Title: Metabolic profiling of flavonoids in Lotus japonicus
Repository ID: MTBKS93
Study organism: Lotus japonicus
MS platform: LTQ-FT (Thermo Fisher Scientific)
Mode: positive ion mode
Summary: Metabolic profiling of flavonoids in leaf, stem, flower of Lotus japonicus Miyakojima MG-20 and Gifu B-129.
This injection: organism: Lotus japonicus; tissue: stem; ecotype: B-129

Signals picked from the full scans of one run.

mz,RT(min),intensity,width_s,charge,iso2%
481.9905,51.95,6.2e4,10,-,-
533.2775,51.95,5.6e4,10,-,-
672.1382,51.95,5.5e4,9,-,-
811.9264,51.95,5.0e4,37,-,-
676.1333,51.95,3.8e4,9,-,-
380.0346,51.95,2.9e4,10,-,-
304.6428,51.95,2.3e4,9,2,-
1102.7123,51.99,5.0e4,10,-,-
814.0013,51.99,3.7e4,9,-,-
841.3826,51.99,3.4e4,8,2,-
810.3920,51.99,2.7e4,3,2,-
814.9650,51.99,2.2e4,3,-,-
480.9787,52.02,2.5e4,14,-,-
821.0013,52.04,4.2e4,3,-,-
484.9867,52.04,3.1e4,7,-,-
376.0407,52.06,9.2e4,27,-,-
816.9637,52.11,2.3e4,6,-,-
814.9651,52.12,2.5e4,25,-,-
810.8954,52.12,2.2e4,6,-,-
609.2703,52.14,3.4e4,41,-,-
810.3924,52.21,2.9e4,31,-,-
483.9878,52.21,2.8e4,28,-,-
309.9991,52.23,1.0e5,3,-,-
532.2822,52.23,3.4e4,20,-,-
380.0345,52.23,2.6e4,27,-,-
672.1424,52.24,5.2e4,24,1,-
311.9966,52.24,3.5e4,21,1,11
304.6427,52.24,2.2e4,12,-,-
308.0019,52.28,1.1e5,11,-,-
1101.7157,52.28,4.7e4,14,1,-
479.9937,52.28,4.1e4,14,-,-
810.8940,52.31,2.3e4,10,-,-
481.9912,52.34,5.6e4,14,-,-
484.9831,52.34,3.7e4,14,-,-
311.9965,52.38,3.4e4,11,-,-
841.3880,52.38,3.3e4,14,-,-
540.6172,52.38,2.1e4,14,-,-
1101.7011,52.39,1.1e5,20,1,25
816.9680,52.44,2.1e4,19,-,-
821.0070,52.53,3.8e4,10,-,-
